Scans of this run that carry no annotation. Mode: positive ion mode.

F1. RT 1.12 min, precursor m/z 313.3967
(109.0225 32);(159.1351 46);(239.1322 43);(254.2407 22);(274.0532 25);(277.0844 32);(283.1469 26);(284.0848 42);(295.3356 31);(296.3323 100)

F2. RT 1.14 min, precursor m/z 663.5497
(495.1887 18);(496.2591 8);(551.2699 46);(552.2767 36);(607.2931 100);(607.4830 27);(608.3180 35);(609.2808 8);(645.6088 9);(645.9692 8)

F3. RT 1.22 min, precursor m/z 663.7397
(495.2498 18);(551.2286 57);(551.4814 7);(552.2994 28);(572.8253 6);(584.2122 6);(599.8049 9);(607.2795 100);(608.3018 26);(609.3502 10)

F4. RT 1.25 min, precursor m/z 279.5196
(139.1769 20);(163.1884 32);(167.0532 19);(218.9058 69);(219.2651 23);(235.1003 43);(245.1461 100);(261.2716 21);(261.9809 41);(263.1425 36)

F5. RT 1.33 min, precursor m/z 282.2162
(121.1091 12);(135.1698 30);(149.0994 15);(170.1766 13);(195.9390 14);(198.1114 15);(247.2346 100);(248.2330 13);(263.2725 17);(265.2737 76)

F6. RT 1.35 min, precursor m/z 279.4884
(180.0392 98);(201.0424 100);(218.9532 74);(219.9984 55);(220.1812 31);(245.2217 47);(249.0597 45);(259.8998 44);(261.1206 98);(263.1721 39)

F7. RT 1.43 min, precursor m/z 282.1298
(111.0679 15);(121.0542 14);(147.1378 12);(149.0586 12);(177.0742 12);(247.2192 89);(263.2269 21);(264.0097 15);(264.2117 19);(265.2159 100)

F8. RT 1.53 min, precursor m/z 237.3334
(108.0522 2);(118.0729 100);(119.0580 10);(149.0528 2);(177.0530 7);(178.0137 3);(195.0020 15);(218.9778 13);(219.8032 3);(220.9904 6)

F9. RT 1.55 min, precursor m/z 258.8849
(154.9587 22);(173.9613 100);(186.9592 52);(187.9906 33);(201.1782 40);(211.1403 22);(214.2093 31);(231.1472 26);(233.8653 25);(241.1309 49)

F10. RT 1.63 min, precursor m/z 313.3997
(116.1411 75);(122.9980 79);(149.1156 100);(179.1679 78);(194.8972 64);(239.0830 58);(256.9427 78);(257.2580 84);(296.0627 99);(297.0697 59)

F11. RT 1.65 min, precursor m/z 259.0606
(110.9706 14);(116.9590 11);(164.1154 19);(173.8956 100);(213.0614 36);(215.0708 25);(228.1157 13);(239.1153 21);(239.9592 33);(242.0247 11)

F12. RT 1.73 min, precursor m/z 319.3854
(211.0236 21);(212.0258 14);(242.9591 6);(265.0655 13);(283.1201 15);(297.8655 11);(300.0829 18);(301.0379 100);(302.0554 15);(302.9898 5)

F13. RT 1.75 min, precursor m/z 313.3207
(109.0942 100);(123.1316 49);(137.0940 49);(155.0968 52);(182.0821 60);(225.9594 81);(252.0844 42);(257.2836 78);(295.0532 67);(301.7977 77)

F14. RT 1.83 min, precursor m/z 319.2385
(156.0611 11);(211.0481 55);(253.0842 11);(255.0432 12);(283.1139 23);(288.9502 19);(299.8674 17);(301.0067 100);(301.1534 18);(302.0824 11)

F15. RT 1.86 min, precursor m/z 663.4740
(495.2392 20);(551.2433 66);(551.3862 11);(552.2786 26);(580.3859 9);(600.7339 13);(607.2993 100);(608.2707 54);(609.3221 10);(620.0541 12)

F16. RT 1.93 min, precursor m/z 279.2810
(122.9281 57);(153.1358 62);(180.0901 81);(182.0510 53);(194.1470 55);(219.0488 87);(243.2388 68);(260.0713 50);(261.0948 53);(263.9367 100)

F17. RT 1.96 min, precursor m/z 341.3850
(135.1418 77);(197.0845 66);(225.1155 61);(228.9596 57);(238.1026 57);(266.7718 100);(279.0918 73);(280.2091 91);(282.0947 62);(323.1612 93)

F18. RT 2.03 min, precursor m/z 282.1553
(135.0780 14);(149.1232 26);(161.1157 12);(177.1257 29);(181.1977 18);(191.1138 19);(237.0219 13);(247.2782 68);(248.2450 23);(265.2880 100)

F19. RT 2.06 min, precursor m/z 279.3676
(127.1053 24);(133.1136 23);(180.0661 100);(185.1167 34);(200.9904 23);(205.0598 34);(219.0079 62);(220.1158 21);(231.9376 40);(262.9901 21)

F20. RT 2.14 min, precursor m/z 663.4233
(365.2445 12);(495.2138 32);(496.2387 11);(551.2690 69);(552.3286 16);(598.8156 12);(607.3348 100);(608.3345 57);(615.7783 16);(648.1780 13)

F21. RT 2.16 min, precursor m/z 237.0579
(107.0843 6);(108.0503 9);(118.0662 100);(150.0186 13);(176.9741 7);(177.9362 6);(195.0322 26);(205.0139 7);(213.8340 9);(219.0644 9)

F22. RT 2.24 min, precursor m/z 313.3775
(124.0833 28);(125.1133 20);(172.0893 50);(239.2037 28);(257.2478 75);(276.1162 43);(277.0892 28);(278.2718 29);(294.1166 22);(296.3154 100)

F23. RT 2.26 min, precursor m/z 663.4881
(495.2110 7);(551.2834 61);(552.2905 24);(598.6273 6);(607.2964 100);(607.9865 8);(608.3357 29);(617.8657 7);(618.8446 12);(619.3611 7)

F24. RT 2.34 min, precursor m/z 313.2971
(183.0844 25);(184.9282 25);(206.1474 16);(268.1151 12);(282.0533 25);(283.9595 21);(294.8764 100);(295.2435 30);(295.8499 13);(296.3221 52)

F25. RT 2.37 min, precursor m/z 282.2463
(121.0530 17);(135.0720 23);(169.0745 32);(219.1759 17);(245.0262 17);(247.1824 100);(248.1214 27);(263.0934 20);(263.9609 19);(265.1902 77)

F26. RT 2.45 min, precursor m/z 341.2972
(125.0530 79);(198.9281 51);(225.1761 77);(236.9903 49);(263.9597 49);(282.2095 60);(295.1798 88);(305.1083 100);(313.8656 73);(323.0385 65)

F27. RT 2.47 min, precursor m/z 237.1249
(107.9279 4);(108.9592 4);(118.0498 100);(142.0532 4);(177.1531 13);(195.0019 20);(218.1157 9);(218.9789 10);(220.8670 4);(221.9907 6)

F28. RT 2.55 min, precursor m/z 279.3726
(119.1469 63);(176.9903 38);(187.9595 54);(201.0602 37);(219.1252 69);(220.0843 37);(245.2349 58);(261.1022 64);(263.0526 30);(277.7406 100)

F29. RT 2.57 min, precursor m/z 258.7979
(132.0844 36);(136.0845 47);(174.0438 35);(198.8657 74);(214.9455 51);(229.1115 100);(239.8657 39);(240.1505 52);(241.0251 69);(242.2471 74)

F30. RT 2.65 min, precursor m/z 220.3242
(161.0841 64);(178.1355 12);(191.1470 4);(195.9115 4);(202.1335 100);(202.8456 6);(203.1601 8)

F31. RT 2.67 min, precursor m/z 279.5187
(124.9595 37);(162.0219 66);(180.1474 90);(189.8665 41);(217.0531 49);(219.0535 61);(219.9821 100);(236.9921 94);(257.8655 63);(261.1146 69)

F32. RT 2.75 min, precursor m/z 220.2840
(100.1222 48);(105.0844 19);(161.1104 56);(188.0212 13);(190.8660 10);(195.8649 9);(200.8230 22);(202.1386 100);(203.1113 48);(204.8964 7)

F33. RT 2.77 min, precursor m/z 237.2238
(107.9591 5);(118.0331 100);(119.1152 14);(149.9847 8);(163.1156 7);(176.9980 8);(194.9651 27);(207.0248 6);(218.0093 7);(218.9179 11)

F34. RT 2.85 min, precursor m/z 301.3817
(133.0530 17);(169.0460 100);(169.9985 15);(191.9905 22);(222.2092 19);(254.0831 22);(266.0376 15);(281.9648 31);(282.9599 34);(291.3031 20)

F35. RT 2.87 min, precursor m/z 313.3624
(109.1311 36);(227.1156 58);(228.9906 50);(249.0220 38);(252.0431 58);(267.9720 41);(269.0579 50);(278.3343 38);(295.0249 100);(301.8654 39)

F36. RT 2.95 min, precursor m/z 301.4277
(123.1156 8);(169.0867 42);(215.1133 9);(252.9906 7);(255.1279 10);(278.9280 10);(282.2354 8);(283.0956 100);(284.0192 12);(299.8370 18)

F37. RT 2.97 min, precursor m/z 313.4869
(109.1242 35);(123.0249 55);(190.2095 41);(254.1494 40);(276.7093 46);(283.2379 35);(283.7744 57);(293.8787 92);(295.0767 99);(296.2905 100)

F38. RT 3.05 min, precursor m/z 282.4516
(137.0772 16);(149.1549 31);(177.1920 37);(239.0065 20);(247.2747 100);(248.2490 25);(250.1236 20);(264.2673 14);(265.2361 93);(266.0829 14)

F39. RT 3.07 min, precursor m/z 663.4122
(495.1620 17);(551.2207 100);(552.2219 17);(573.3003 20);(579.8405 14);(602.1200 15);(607.3278 99);(608.2722 32);(631.8971 15);(660.0535 13)

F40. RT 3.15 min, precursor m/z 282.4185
(113.0211 13);(137.0321 26);(149.1067 17);(151.1022 13);(219.0078 26);(247.2343 100);(263.1814 17);(264.2526 15);(265.1678 75);(266.2580 11)

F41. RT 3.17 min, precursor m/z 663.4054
(495.2648 24);(551.2495 46);(552.2894 34);(600.0654 8);(607.2728 100);(608.3005 33);(628.9236 8);(643.8240 10);(644.7649 11);(645.7750 12)

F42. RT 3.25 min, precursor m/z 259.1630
(147.0546 100);(200.0542 56);(230.9906 40);(232.0487 42);(233.1081 43);(235.7422 41);(240.1405 67);(240.9183 56);(241.1822 97);(245.0531 68)

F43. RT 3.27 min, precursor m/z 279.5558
(137.0744 100);(179.1467 41);(180.0282 47);(203.1156 42);(218.0530 39);(218.9688 61);(235.8654 45);(250.0679 42);(256.0220 45);(261.0858 53)

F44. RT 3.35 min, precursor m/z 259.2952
(167.0473 28);(171.9583 17);(173.9746 47);(197.9930 24);(213.0846 28);(223.1777 17);(230.2422 24);(240.0220 100);(241.0087 79);(241.9798 57)

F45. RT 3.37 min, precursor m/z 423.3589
(282.9905 33);(294.2012 35);(302.2633 37);(334.0013 35);(344.0779 37);(360.8201 33);(379.0891 35);(380.8267 32);(404.1992 100);(407.1640 57)

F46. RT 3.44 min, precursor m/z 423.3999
(194.1466 46);(260.0583 58);(302.0817 89);(310.1487 68);(311.0758 51);(336.0807 47);(378.0143 100);(404.1403 80);(405.0098 56);(406.1530 94)

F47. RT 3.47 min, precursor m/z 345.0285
(169.1073 16);(170.0996 3);(284.0297 3);(290.0540 3);(298.0544 3);(313.0918 100);(314.0785 16);(326.1247 4);(327.1513 20);(327.9407 4)

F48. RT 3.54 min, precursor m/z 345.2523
(168.9905 8);(177.1353 13);(303.0530 7);(313.0856 100);(313.1976 16);(314.0818 22);(326.0682 9);(327.2287 35);(328.1234 15);(329.0806 7)

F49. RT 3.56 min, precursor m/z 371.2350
(133.0619 60);(176.9512 48);(177.2056 37);(261.2214 27);(307.0008 33);(327.0907 29);(352.2338 100);(353.1059 56);(354.2102 69);(355.0201 46)

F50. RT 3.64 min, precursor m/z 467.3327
(233.8997 53);(262.9517 54);(291.9279 52);(341.1270 74);(403.1997 55);(421.0038 52);(423.1896 56);(445.8614 52);(448.1751 77);(451.1608 100)

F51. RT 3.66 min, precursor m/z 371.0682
(133.0766 16);(134.1115 21);(177.1044 25);(327.1882 17);(336.2097 32);(352.1947 78);(353.2134 50);(354.2205 100);(354.9655 25);(355.9272 20)

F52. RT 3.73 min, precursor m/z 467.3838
(379.2081 35);(403.1052 43);(405.1048 37);(420.0123 39);(422.1059 47);(423.1592 42);(448.1789 46);(449.0823 57);(450.0959 100);(451.1409 53)

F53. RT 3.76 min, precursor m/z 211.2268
(139.0199 10);(152.0842 21);(161.0527 21);(165.0215 17);(179.8642 10);(180.9906 17);(183.1335 100);(191.1777 33);(192.9297 19);(193.2383 36)

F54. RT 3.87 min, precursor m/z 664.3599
(345.9109 6);(391.9510 100);(392.9650 20);(393.9343 34);(551.2499 8);(599.8242 5);(601.8981 5);(607.2917 21);(608.3488 7);(617.0165 5)

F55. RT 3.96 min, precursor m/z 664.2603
(363.9925 5);(391.9305 100);(392.9640 15);(393.9622 36);(495.3849 4);(551.3534 11);(607.2484 16);(608.2607 11);(609.3218 5);(645.9822 6)

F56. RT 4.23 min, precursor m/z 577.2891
(183.1802 20);(211.1046 39);(251.1504 65);(326.1845 96);(327.1325 28);(439.2527 21);(461.2242 100);(462.2645 47);(489.1959 29);(533.2202 25)

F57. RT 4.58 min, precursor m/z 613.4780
(319.1314 68);(478.0934 43);(483.1714 32);(524.7719 32);(550.7723 44);(552.2786 33);(577.1823 32);(594.1188 100);(596.1126 39);(597.1826 61)

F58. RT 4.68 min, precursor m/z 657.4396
(548.1313 46);(552.2855 36);(592.9945 77);(594.0818 38);(594.6506 36);(638.1266 82);(639.2145 100);(639.9999 40);(640.3425 47);(650.3052 43)

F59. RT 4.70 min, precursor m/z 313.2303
(169.0634 5);(195.0671 100);(196.0527 12);(238.9895 4);(240.0173 17);(253.0625 7);(277.1042 4);(283.0665 10);(294.1376 6);(294.9875 5)

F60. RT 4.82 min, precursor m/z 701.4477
(608.4874 29);(636.7058 30);(637.0764 100);(657.2080 30);(664.9231 32);(681.7319 60);(682.1839 29);(682.9091 35);(683.9930 36);(685.1046 54)

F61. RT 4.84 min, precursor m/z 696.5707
(321.1142 6);(594.1642 4);(631.8540 4);(653.6785 4);(677.2338 16);(677.9321 13);(678.2138 10);(679.2950 19);(679.8342 100);(680.3585 5)

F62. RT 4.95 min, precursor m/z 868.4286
(706.2546 3);(722.4563 7);(723.4243 5);(805.0214 4);(849.2435 4);(850.4539 100);(851.4415 68);(852.4650 28);(866.4500 50);(868.4343 50)

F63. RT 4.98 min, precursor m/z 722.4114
(414.2686 11);(576.2491 18);(644.6843 9);(702.1257 11);(703.0244 12);(703.2964 12);(704.3769 100);(705.3571 49);(706.4185 27);(720.3689 64)

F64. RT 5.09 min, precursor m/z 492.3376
(330.1584 49);(372.2342 100);(373.2373 24);(404.1783 19);(419.2818 31);(437.2267 83);(448.1898 20);(473.1544 40);(474.2166 51);(475.1967 30)

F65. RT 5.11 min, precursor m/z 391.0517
(204.0893 6);(216.1543 10);(274.1242 6);(306.1455 12);(359.1132 6);(361.1743 7);(371.1694 11);(372.1616 15);(373.1392 100);(374.1912 36)

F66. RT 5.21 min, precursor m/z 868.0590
(414.2821 5);(415.3797 4);(721.2964 2);(722.4365 20);(723.4140 18);(724.4629 3);(850.5225 7);(851.5195 3);(866.4989 100)

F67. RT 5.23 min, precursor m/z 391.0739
(216.0514 21);(262.0500 15);(305.1122 34);(306.1292 39);(359.1478 22);(360.1847 27);(371.1438 22);(372.1525 25);(373.1710 100);(374.2089 29)

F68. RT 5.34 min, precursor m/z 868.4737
(378.3426 51);(379.3695 16);(414.3105 30);(415.3122 24);(722.4004 86);(723.3958 100);(724.3656 53);(850.4766 55);(851.4343 19);(866.4572 23)

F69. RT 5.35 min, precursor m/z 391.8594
(179.1110 8);(194.0754 4);(220.0606 4);(234.0967 7);(262.1064 17);(305.1437 30);(306.1486 100);(307.1578 16);(373.1738 14);(374.1821 8)

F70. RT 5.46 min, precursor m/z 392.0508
(179.0960 5);(194.1206 6);(220.1101 5);(262.1202 12);(263.1530 4);(305.1328 18);(306.1725 100);(307.2000 16);(373.1426 16);(374.2120 14)

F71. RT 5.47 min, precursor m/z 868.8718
(378.2866 11);(380.3320 32);(381.3179 12);(722.3201 16);(723.4114 26);(724.4531 57);(850.4554 69);(851.4375 32);(852.4037 16);(866.5027 100)

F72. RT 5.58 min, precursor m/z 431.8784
(328.2541 3);(342.2858 4);(356.2871 6);(357.2932 25);(358.2494 32);(359.2805 12);(412.3321 3);(414.2680 4);(430.2825 100)

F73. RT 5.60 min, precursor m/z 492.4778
(312.1652 26);(330.1866 38);(372.2274 69);(373.2046 15);(404.1620 9);(448.1800 11);(473.2149 14);(474.2147 100);(475.2325 33);(476.2411 17)

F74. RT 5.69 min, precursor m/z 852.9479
(366.3249 7);(398.3432 30);(399.3157 20);(706.3971 90);(707.4352 100);(708.3698 46)

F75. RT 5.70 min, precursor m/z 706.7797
(212.1159 4);(328.2411 5);(367.3985 6);(381.2449 5);(398.3097 24);(399.3917 33);(560.3529 100);(561.3638 57);(562.3085 21);(563.5237 4)

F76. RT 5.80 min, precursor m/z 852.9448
(380.3223 5);(398.3204 10);(399.3295 17);(400.3566 7);(706.4143 68);(707.3834 100);(708.4073 41);(800.0859 8);(807.1158 4);(850.6149 13)

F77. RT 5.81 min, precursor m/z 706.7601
(331.3032 5);(366.4051 6);(381.3799 6);(398.3374 44);(399.3270 33);(559.3285 8);(560.4047 100);(561.3793 74);(562.3536 21);(704.4821 11)

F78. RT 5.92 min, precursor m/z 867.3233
(398.3406 11);(515.2720 6);(706.4441 27);(707.4327 14);(721.3766 7);(722.4539 25);(723.3863 12);(848.2091 6);(864.5491 100);(865.5179 53)

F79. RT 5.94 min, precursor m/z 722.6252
(253.2032 3);(355.0377 2);(396.2913 3);(704.3973 100);(705.3903 42);(706.4110 8);(720.4127 12)

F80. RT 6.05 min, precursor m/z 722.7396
(371.1858 8);(373.1777 34);(592.2753 5);(659.1639 6);(702.1791 8);(703.2173 17);(704.3658 100);(705.3224 42);(706.4261 14);(720.3717 65)

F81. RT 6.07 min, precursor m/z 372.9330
(286.0862 19);(299.1266 20);(329.1493 91);(330.2064 24);(341.1284 31);(343.1402 80);(353.1640 19);(354.1433 22);(355.1433 33);(356.1816 100)

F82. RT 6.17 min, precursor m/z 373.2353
(286.1524 11);(299.1357 15);(301.1110 33);(327.1457 16);(329.1685 11);(341.1520 11);(343.1269 100);(344.1501 15);(355.1540 18);(356.1574 45)

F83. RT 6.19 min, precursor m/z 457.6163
(311.1576 17);(373.1303 33);(403.2336 27);(412.2754 35);(421.2269 72);(423.2111 17);(438.3005 40);(439.2312 100);(440.1987 49);(441.2090 45)

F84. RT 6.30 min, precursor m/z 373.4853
(286.1085 32);(289.0964 24);(301.1223 46);(325.1896 15);(329.1250 16);(343.1191 100);(344.1342 21);(355.1593 48);(356.2071 79);(357.1749 17)

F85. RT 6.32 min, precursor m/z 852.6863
(375.2467 21);(398.3841 33);(399.3431 18);(706.4030 85);(707.4264 100);(708.4134 49);(832.4280 11);(833.3530 12);(834.2137 14);(850.4675 12)

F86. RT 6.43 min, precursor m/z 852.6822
(375.2213 17);(398.2896 36);(399.3862 16);(499.2743 15);(706.4194 100);(707.4293 99);(708.4642 43);(834.3801 13);(835.2375 12);(850.5918 21)

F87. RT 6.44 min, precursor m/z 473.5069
(329.2296 16);(409.1543 53);(419.2267 23);(437.2190 56);(438.1703 33);(439.2556 27);(454.0976 53);(455.2359 100);(456.2049 37);(457.2678 38)

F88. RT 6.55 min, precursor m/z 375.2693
(245.0632 11);(289.1406 21);(290.1465 90);(340.1995 12);(343.1641 11);(345.1725 100);(346.1685 24);(356.2382 17);(357.1632 34);(358.2003 41)

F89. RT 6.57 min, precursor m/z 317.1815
(151.1134 27);(191.0967 39);(203.0669 71);(215.1405 19);(233.1071 17);(245.1825 28);(257.1774 18);(259.1149 15);(298.0976 19);(299.1539 100)

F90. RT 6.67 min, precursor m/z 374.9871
(259.0598 14);(269.1118 9);(287.0917 9);(289.1328 100);(290.1715 19);(345.1671 7);(346.1444 4);(356.2113 8);(357.1736 7);(358.2234 8)

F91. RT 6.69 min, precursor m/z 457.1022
(275.1845 22);(295.1971 14);(373.1783 16);(409.2281 12);(419.2070 23);(421.2406 39);(437.2155 60);(438.2384 38);(439.2396 100);(440.2778 31)

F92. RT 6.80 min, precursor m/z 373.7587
(259.0281 47);(261.0468 29);(269.0981 26);(289.0997 100);(343.1198 23);(345.1941 30);(354.1717 18);(355.1158 17);(356.1859 43);(357.1310 17)

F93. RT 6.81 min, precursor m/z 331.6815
(177.0997 23);(189.0134 19);(203.0809 17);(217.0988 18);(246.1790 19);(271.1365 67);(296.2106 55);(312.1609 34);(313.2305 30);(314.1608 100)

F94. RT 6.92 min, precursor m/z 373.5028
(164.0700 10);(257.1216 14);(259.0795 55);(287.0841 100);(288.0347 21);(343.1706 34);(344.1966 10);(345.1592 26);(355.0618 14);(356.2151 37)

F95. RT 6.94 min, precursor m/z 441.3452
(283.1755 8);(285.1176 7);(347.2060 7);(393.3215 10);(405.2631 34);(411.2222 11);(421.2666 18);(422.2386 19);(423.2181 100);(424.2372 18)

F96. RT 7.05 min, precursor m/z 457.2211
(265.1465 19);(391.1945 31);(403.2291 24);(409.2366 50);(419.2087 19);(421.2293 40);(437.2336 34);(438.2036 30);(439.2423 100);(440.2613 30)

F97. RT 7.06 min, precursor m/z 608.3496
(314.1844 34);(315.2066 10);(458.2150 20);(459.2481 11);(536.1886 10);(548.2249 32);(566.1967 10);(590.2041 100);(591.1777 39);(592.1808 10)

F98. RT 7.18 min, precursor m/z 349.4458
(145.0517 36);(159.1052 39);(180.0974 48);(194.0602 37);(197.1466 40);(208.0279 36);(243.0955 63);(287.1874 36);(330.2405 88);(331.1582 100)

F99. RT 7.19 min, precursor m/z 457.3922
(269.1606 12);(393.2542 12);(403.2102 13);(421.2838 53);(422.2598 14);(437.2159 18);(438.2110 30);(439.2136 100);(440.2235 36);(441.2815 28)

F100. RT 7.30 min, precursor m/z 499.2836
(233.1194 25);(337.1886 100);(338.1945 16);(371.2285 17);(439.0303 24);(463.1888 25);(479.3156 15);(480.1947 43);(481.2319 94);(482.2325 51)

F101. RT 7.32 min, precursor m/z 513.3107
(295.0844 36);(441.1657 90);(442.2082 26);(452.1164 20);(453.1940 27);(469.2064 21);(494.2115 96);(495.2103 100);(496.2280 99);(497.1886 48)

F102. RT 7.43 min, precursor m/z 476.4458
(203.0316 9);(314.1889 99);(315.1726 19);(356.2261 100);(357.2162 20);(404.1494 8);(441.2260 9);(457.2253 47);(458.2612 16);(459.1873 31)

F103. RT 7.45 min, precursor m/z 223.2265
(121.0773 34);(149.1739 29);(153.0371 29);(159.0030 26);(161.1031 29);(163.1952 14);(167.0919 29);(177.0706 100);(194.1077 36);(203.1448 36)

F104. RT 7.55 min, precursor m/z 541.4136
(303.0342 27);(325.0357 67);(326.0248 17);(373.0071 100);(373.9872 28);(421.0211 80);(421.9876 16);(423.0140 14);(480.9984 39);(481.9848 14)

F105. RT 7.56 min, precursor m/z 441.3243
(269.1493 15);(281.1039 13);(363.1754 10);(393.2896 11);(395.2487 35);(405.2369 34);(411.2209 14);(422.2164 16);(423.2785 100);(424.2526 39)

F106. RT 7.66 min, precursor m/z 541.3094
(324.9914 92);(373.0648 100);(421.0024 97);(422.0251 36);(480.9810 41);(522.2351 46);(523.1434 59);(524.1814 48);(532.1531 69);(533.2261 37)

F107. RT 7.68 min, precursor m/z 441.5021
(315.1867 10);(363.2087 8);(387.2308 9);(395.2490 9);(405.2249 56);(406.2217 11);(422.2734 18);(423.2540 100);(424.2031 30);(425.2218 16)

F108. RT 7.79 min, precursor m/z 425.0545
(267.1572 7);(285.1721 7);(313.1497 7);(337.1924 10);(389.2610 20);(395.2696 9);(405.2350 35);(406.2211 18);(407.2256 100);(408.2013 17)

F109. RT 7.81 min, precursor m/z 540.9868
(477.1947 30);(481.1746 31);(505.2718 27);(521.1926 75);(522.2435 68);(523.1735 100);(524.1743 96);(532.1623 58);(532.6986 79);(533.1879 38)

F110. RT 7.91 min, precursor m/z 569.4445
(265.1794 8);(267.1517 45);(295.2045 7);(389.2740 9);(407.2891 100);(408.2463 29);(409.2775 26);(550.2672 7);(551.1917 11);(552.1868 7)

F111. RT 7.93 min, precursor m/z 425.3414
(267.1211 16);(283.2192 12);(365.2329 12);(379.2141 13);(389.3139 20);(396.2710 13);(397.2692 11);(406.2219 60);(407.2369 100);(408.2625 27)

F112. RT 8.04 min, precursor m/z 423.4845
(277.1448 24);(295.1720 32);(309.1503 17);(351.0943 25);(369.0721 43);(379.2087 23);(389.2661 33);(404.2459 24);(405.1742 53);(407.2992 100)

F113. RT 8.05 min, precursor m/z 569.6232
(267.1473 48);(268.1440 16);(389.2548 8);(407.2731 100);(408.2687 30);(409.3006 41);(550.1652 8);(551.3648 11);(552.3219 6);(553.3182 8)

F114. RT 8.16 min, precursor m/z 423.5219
(227.1511 18);(243.1440 10);(349.2344 10);(378.2240 10);(387.3076 15);(389.2881 17);(393.2762 14);(405.2450 100);(406.2589 28);(407.2693 26)

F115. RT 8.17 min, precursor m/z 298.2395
(161.1647 11);(179.0808 11);(183.0297 12);(189.1554 13);(245.2138 60);(246.1825 18);(263.1943 100);(279.2231 36);(280.2419 66);(281.1804 30)

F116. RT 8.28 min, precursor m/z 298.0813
(135.1502 14);(175.1445 13);(179.1606 19);(245.2068 77);(246.2086 15);(263.2108 91);(264.2330 16);(279.1993 100);(280.1854 38);(281.2393 36)

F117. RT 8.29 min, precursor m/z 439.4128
(285.1677 10);(381.2051 8);(393.2668 17);(403.1962 26);(410.2237 9);(411.2312 18);(420.2216 19);(421.2363 100);(422.2400 38);(423.2399 19)

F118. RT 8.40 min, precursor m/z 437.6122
(259.1361 7);(281.0930 7);(303.0950 100);(304.0420 13);(349.1411 7);(401.2329 6);(407.0898 8);(417.2707 6);(418.2577 6);(419.1948 29)

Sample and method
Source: Fungi
MS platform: amaZon X
Preparation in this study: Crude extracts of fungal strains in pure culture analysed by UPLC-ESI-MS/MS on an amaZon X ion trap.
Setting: root endosphere isolate
Method: UPLC-ESI-MS/MS, amaZon X
Material: crude extract of pure fungal culture
Dataset: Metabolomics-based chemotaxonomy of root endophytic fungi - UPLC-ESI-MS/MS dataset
